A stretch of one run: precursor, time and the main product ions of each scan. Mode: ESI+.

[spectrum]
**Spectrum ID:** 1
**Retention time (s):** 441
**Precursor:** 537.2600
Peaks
1. 104.1086 <17>
2. 119.0863 <94>
3. 120.0886 <14>
4. 123.0553 <100>
5. 124.0565 <19>
6. 135.0818 <41>
7. 184.0731 <14>
8. 281.1420 <24>
9. 373.1542 <9>
10. 415.2090 <82>
11. 416.2190 <10>
12. 417.2090 <15>
13. 423.9858 <8>
14. 443.1210 <7>

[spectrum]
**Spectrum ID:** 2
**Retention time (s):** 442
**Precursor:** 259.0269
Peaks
1. 117.0740 <7>
2. 131.0017 <34>
3. 149.0129 <26>
4. 166.9723 <12>
5. 167.0229 <21>
6. 184.9881 <23>
7. 186.0723 <9>
8. 191.0207 <8>
9. 203.0001 <9>
10. 223.0493 <100>
11. 224.0585 <8>
12. 241.0600 <9>
13. 257.2560 <8>
14. 259.0234 <32>

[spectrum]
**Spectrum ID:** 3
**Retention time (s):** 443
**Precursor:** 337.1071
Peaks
1. 95.0844 <11>
2. 99.0727 <14>
3. 113.0984 <10>
4. 168.0329 <12>
5. 169.9520 <17>
6. 189.0138 <12>
7. 195.0257 <10>
8. 202.9984 <15>
9. 204.9595 <15>
10. 250.9670 <15>
11. 258.1322 <15>
12. 273.1046 <12>
13. 335.2198 <100>
14. 337.1048 <87>

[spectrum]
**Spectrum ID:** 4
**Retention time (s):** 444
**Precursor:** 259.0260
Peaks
1. 131.0013 <25>
2. 148.9926 <17>
3. 149.0138 <30>
4. 150.0217 <14>
5. 166.9755 <26>
6. 167.0240 <21>
7. 184.0758 <13>
8. 184.9882 <55>
9. 186.9934 <17>
10. 189.0605 <12>
11. 202.9857 <28>
12. 203.0025 <22>
13. 223.0497 <100>
14. 259.0285 <31>

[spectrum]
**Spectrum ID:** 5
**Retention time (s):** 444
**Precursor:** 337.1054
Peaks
1. 118.0909 <10>
2. 132.0318 <9>
3. 139.0673 <9>
4. 151.0149 <6>
5. 169.0368 <9>
6. 177.0197 <11>
7. 184.0831 <13>
8. 189.0497 <7>
9. 226.9662 <10>
10. 244.0327 <7>
11. 297.0901 <8>
12. 300.9027 <7>
13. 335.2208 <31>
14. 337.1036 <100>

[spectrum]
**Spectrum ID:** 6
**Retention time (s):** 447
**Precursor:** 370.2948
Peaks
1. 85.0303 <17>
2. 114.9032 <12>
3. 156.9991 <8>
4. 164.0408 <9>
5. 184.0710 <7>
6. 220.9565 <6>
7. 292.0126 <6>
8. 295.0114 <6>
9. 298.2094 <8>
10. 312.8797 <8>
11. 350.2151 <12>
12. 368.2283 <8>
13. 368.7490 <7>
14. 370.2974 <100>

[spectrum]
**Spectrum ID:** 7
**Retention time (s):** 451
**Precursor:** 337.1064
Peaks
1. 95.0830 <4>
2. 117.0675 <5>
3. 195.0185 <5>
4. 213.0101 <6>
5. 213.9808 <4>
6. 265.0459 <6>
7. 273.9915 <6>
8. 288.9214 <7>
9. 291.1389 <6>
10. 307.9851 <5>
11. 315.0211 <7>
12. 335.2183 <46>
13. 335.2936 <6>
14. 337.1068 <100>

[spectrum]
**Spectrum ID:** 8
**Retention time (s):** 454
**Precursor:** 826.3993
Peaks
1. 122.0602 <5>
2. 152.0727 <14>
3. 188.0918 <10>
4. 220.0392 <7>
5. 294.0770 <9>
6. 361.2748 <26>
7. 362.2800 <7>
8. 562.2971 <9>
9. 580.3062 <43>
10. 581.3124 <14>
11. 628.3322 <6>
12. 790.3843 <7>
13. 808.3882 <16>
14. 826.3969 <100>

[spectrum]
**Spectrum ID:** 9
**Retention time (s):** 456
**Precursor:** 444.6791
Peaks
1. 95.0864 <9>
2. 117.0687 <10>
3. 136.9333 <8>
4. 172.9514 <15>
5. 188.0913 <8>
6. 239.9974 <9>
7. 306.0117 <10>
8. 350.1447 <8>
9. 367.1994 <12>
10. 368.1515 <12>
11. 383.2110 <10>
12. 430.1851 <10>
13. 435.6683 <12>
14. 444.6793 <100>

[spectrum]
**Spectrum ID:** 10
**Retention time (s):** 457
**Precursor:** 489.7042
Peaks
1. 125.0023 <7>
2. 136.9302 <7>
3. 184.0738 <68>
4. 313.2727 <13>
5. 315.2840 <7>
6. 399.6869 <12>
7. 408.6747 <10>
8. 444.6775 <23>
9. 445.1826 <20>
10. 456.6895 <9>
11. 467.2165 <9>
12. 480.6988 <14>
13. 481.2106 <13>
14. 489.7022 <100>

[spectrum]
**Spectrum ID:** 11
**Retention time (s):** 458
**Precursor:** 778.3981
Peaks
1. 184.0757 <3>
2. 188.0942 <6>
3. 220.0389 <22>
4. 257.2434 <4>
5. 313.2751 <100>
6. 314.2795 <14>
7. 466.1444 <4>
8. 532.3040 <8>
9. 742.3850 <3>
10. 760.3934 <12>
11. 778.3976 <32>

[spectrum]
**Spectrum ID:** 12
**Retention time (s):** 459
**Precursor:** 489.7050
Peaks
1. 131.0114 <16>
2. 136.9379 <18>
3. 177.0138 <18>
4. 179.0496 <20>
5. 184.0744 <100>
6. 228.9778 <20>
7. 243.0629 <18>
8. 449.1794 <20>
9. 456.6886 <16>
10. 460.7205 <16>
11. 467.2210 <19>
12. 472.6943 <17>
13. 480.6950 <68>
14. 489.7079 <69>

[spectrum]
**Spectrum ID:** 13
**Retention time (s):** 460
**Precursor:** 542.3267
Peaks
1. 86.0989 <4>
2. 104.1068 <23>
3. 105.1083 <7>
4. 124.9994 <13>
5. 146.9822 <4>
6. 184.0743 <94>
7. 336.0916 <3>
8. 359.2598 <5>
9. 397.0119 <3>
10. 477.1548 <3>
11. 481.2307 <10>
12. 482.2472 <6>
13. 540.3136 <15>
14. 542.3310 <100>

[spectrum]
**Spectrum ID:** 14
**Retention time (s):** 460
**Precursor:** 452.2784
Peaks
1. 121.1015 <13>
2. 136.1289 <10>
3. 140.0700 <13>
4. 184.0736 <39>
5. 261.0840 <11>
6. 280.2591 <10>
7. 294.0177 <13>
8. 311.2604 <100>
9. 360.9245 <13>
10. 381.7278 <11>
11. 408.6795 <20>
12. 411.0374 <11>
13. 424.1629 <17>
14. 434.2709 <31>

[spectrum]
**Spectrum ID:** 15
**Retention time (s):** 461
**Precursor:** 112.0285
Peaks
1. 84.0161 <20>
2. 88.0228 <9>
3. 90.0167 <8>
4. 91.0026 <14>
5. 93.0215 <7>
6. 99.0216 <14>
7. 105.0119 <8>
8. 108.9611 <6>
9. 112.0299 <100>

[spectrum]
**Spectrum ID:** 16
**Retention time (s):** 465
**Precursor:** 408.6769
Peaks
1. 86.0601 <5>
2. 136.9320 <4>
3. 154.9442 <7>
4. 172.9555 <7>
5. 188.0919 <9>
6. 197.9809 <3>
7. 210.9705 <3>
8. 228.9815 <5>
9. 239.9934 <3>
10. 276.1407 <3>
11. 313.2717 <4>
12. 338.2040 <3>
13. 399.6707 <11>
14. 408.6800 <100>

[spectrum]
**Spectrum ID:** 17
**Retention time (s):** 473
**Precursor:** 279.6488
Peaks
1. 86.0997 <60>
2. 104.1088 <52>
3. 125.0024 <52>
4. 158.0372 <39>
5. 182.9608 <25>
6. 185.0759 <27>
7. 186.9933 <26>
8. 214.0724 <26>
9. 240.0987 <100>
10. 244.0699 <31>
11. 246.9953 <32>
12. 257.0668 <30>
13. 269.0904 <36>
14. 271.1386 <29>

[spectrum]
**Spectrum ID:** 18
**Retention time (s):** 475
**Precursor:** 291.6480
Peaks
1. 87.1046 <52>
2. 88.0386 <66>
3. 95.0849 <77>
4. 106.0494 <100>
5. 109.1002 <52>
6. 124.9981 <98>
7. 172.9568 <69>
8. 183.0234 <38>
9. 197.9705 <55>
10. 203.1331 <38>
11. 221.1187 <62>
12. 240.0753 <43>
13. 241.1132 <42>
14. 249.0314 <48>

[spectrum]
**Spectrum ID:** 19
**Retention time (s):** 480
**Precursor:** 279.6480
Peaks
1. 93.0675 <22>
2. 104.1070 <49>
3. 112.9921 <31>
4. 118.9210 <32>
5. 124.9996 <21>
6. 131.0006 <31>
7. 136.9327 <24>
8. 180.9585 <27>
9. 184.0726 <100>
10. 198.9684 <23>
11. 210.9687 <22>
12. 240.1001 <41>
13. 250.1105 <36>
14. 271.1481 <23>

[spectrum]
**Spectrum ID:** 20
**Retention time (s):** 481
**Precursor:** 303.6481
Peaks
1. 104.1087 <37>
2. 135.1159 <16>
3. 141.0715 <19>
4. 173.1355 <15>
5. 180.9665 <18>
6. 184.0748 <100>
7. 188.0341 <15>
8. 193.0562 <15>
9. 198.9684 <19>
10. 199.9565 <17>
11. 216.9797 <57>
12. 240.0920 <18>
13. 246.0513 <17>
14. 290.2081 <28>

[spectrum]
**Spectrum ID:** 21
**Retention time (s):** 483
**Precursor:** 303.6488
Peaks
1. 104.1086 <48>
2. 117.0694 <37>
3. 118.9225 <47>
4. 124.9985 <35>
5. 136.9339 <23>
6. 149.0074 <31>
7. 162.9528 <39>
8. 172.9528 <27>
9. 180.9611 <39>
10. 184.0759 <100>
11. 228.9824 <42>
12. 235.0693 <23>
13. 240.0993 <27>
14. 296.0690 <25>

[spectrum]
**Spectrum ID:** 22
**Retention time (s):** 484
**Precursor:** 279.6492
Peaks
1. 104.1070 <34>
2. 113.0983 <31>
3. 121.1105 <47>
4. 125.0018 <40>
5. 131.0030 <29>
6. 162.9496 <36>
7. 178.0357 <36>
8. 180.9641 <45>
9. 184.0734 <100>
10. 192.9590 <35>
11. 198.9689 <29>
12. 201.0477 <31>
13. 207.1357 <52>
14. 271.8840 <39>

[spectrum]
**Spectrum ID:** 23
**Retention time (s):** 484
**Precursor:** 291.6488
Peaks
1. 86.0965 <72>
2. 87.1008 <56>
3. 104.1093 <58>
4. 107.0881 <84>
5. 111.1182 <54>
6. 112.9879 <58>
7. 125.0014 <100>
8. 140.0659 <70>
9. 167.0192 <90>
10. 167.0476 <66>
11. 184.0714 <98>
12. 198.9598 <88>
13. 216.9768 <76>
14. 249.0811 <58>

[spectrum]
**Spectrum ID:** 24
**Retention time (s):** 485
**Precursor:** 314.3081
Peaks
1. 88.0370 <5>
2. 100.0748 <6>
3. 124.9995 <7>
4. 149.0600 <5>
5. 184.0745 <8>
6. 204.0336 <5>
7. 239.2459 <5>
8. 240.1004 <8>
9. 241.1116 <6>
10. 248.2260 <5>
11. 295.2020 <6>
12. 296.2983 <100>
13. 297.2978 <20>
14. 314.3083 <75>

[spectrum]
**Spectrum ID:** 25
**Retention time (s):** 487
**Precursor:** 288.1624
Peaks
1. 123.0249 <12>
2. 124.9964 <15>
3. 140.9897 <19>
4. 141.0137 <12>
5. 162.9492 <12>
6. 177.0176 <15>
7. 184.0719 <76>
8. 194.0148 <12>
9. 240.0998 <100>
10. 258.0418 <21>
11. 267.8714 <12>
12. 268.1472 <14>
13. 279.2088 <16>
14. 286.3105 <22>

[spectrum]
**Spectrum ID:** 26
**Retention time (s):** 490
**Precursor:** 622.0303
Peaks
1. 184.0712 <9>
2. 245.9356 <5>
3. 269.9392 <6>
4. 283.0215 <6>
5. 290.9283 <7>
6. 363.2875 <9>
7. 373.9713 <5>
8. 449.1846 <6>
9. 477.9824 <4>
10. 493.2457 <5>
11. 540.0068 <11>
12. 558.0090 <6>
13. 584.3060 <12>
14. 622.0282 <100>

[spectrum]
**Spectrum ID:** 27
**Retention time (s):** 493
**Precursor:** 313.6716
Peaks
1. 118.9223 <10>
2. 149.0632 <16>
3. 154.9412 <13>
4. 160.9545 <6>
5. 167.0417 <7>
6. 173.0101 <8>
7. 184.0747 <53>
8. 240.0957 <11>
9. 268.1456 <10>
10. 277.1566 <46>
11. 286.1595 <9>
12. 296.0431 <8>
13. 297.1669 <7>
14. 313.6714 <100>

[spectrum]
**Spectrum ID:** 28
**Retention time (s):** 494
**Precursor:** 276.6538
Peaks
1. 95.0847 <27>
2. 104.1059 <30>
3. 104.9989 <29>
4. 112.9912 <21>
5. 154.9464 <33>
6. 162.9484 <26>
7. 178.0524 <22>
8. 181.0358 <24>
9. 184.0744 <100>
10. 209.1550 <31>
11. 214.9393 <31>
12. 240.0613 <22>
13. 274.0133 <40>
14. 275.1002 <34>

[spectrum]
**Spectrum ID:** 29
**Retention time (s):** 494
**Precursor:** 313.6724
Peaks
1. 104.1045 <9>
2. 154.9413 <10>
3. 167.0206 <7>
4. 184.0734 <39>
5. 198.9706 <7>
6. 212.2332 <14>
7. 240.1025 <12>
8. 258.8450 <7>
9. 268.1517 <25>
10. 273.0025 <16>
11. 277.1552 <61>
12. 286.1595 <29>
13. 295.1707 <8>
14. 313.6748 <100>

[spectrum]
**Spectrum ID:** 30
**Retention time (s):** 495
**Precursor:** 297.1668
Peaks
1. 81.0733 <39>
2. 83.0874 <50>
3. 88.9297 <37>
4. 178.0524 <37>
5. 184.0735 <100>
6. 214.9457 <88>
7. 232.1017 <38>
8. 239.2303 <36>
9. 247.0009 <36>
10. 252.9545 <46>
11. 256.0089 <94>
12. 277.1570 <100>
13. 286.1611 <50>
14. 294.1505 <85>

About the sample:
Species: Mus musculus
Instrument: Bruker impact HD (Q-TOF)
Preparation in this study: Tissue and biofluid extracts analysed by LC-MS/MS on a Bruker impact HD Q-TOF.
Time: embryonic day 17.5
Treatment: poly(I:C) (maternal immune stimulation)
Material: fetal liver
Dataset: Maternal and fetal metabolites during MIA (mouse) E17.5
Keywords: Microbiome, pregnancy, fetomaternal
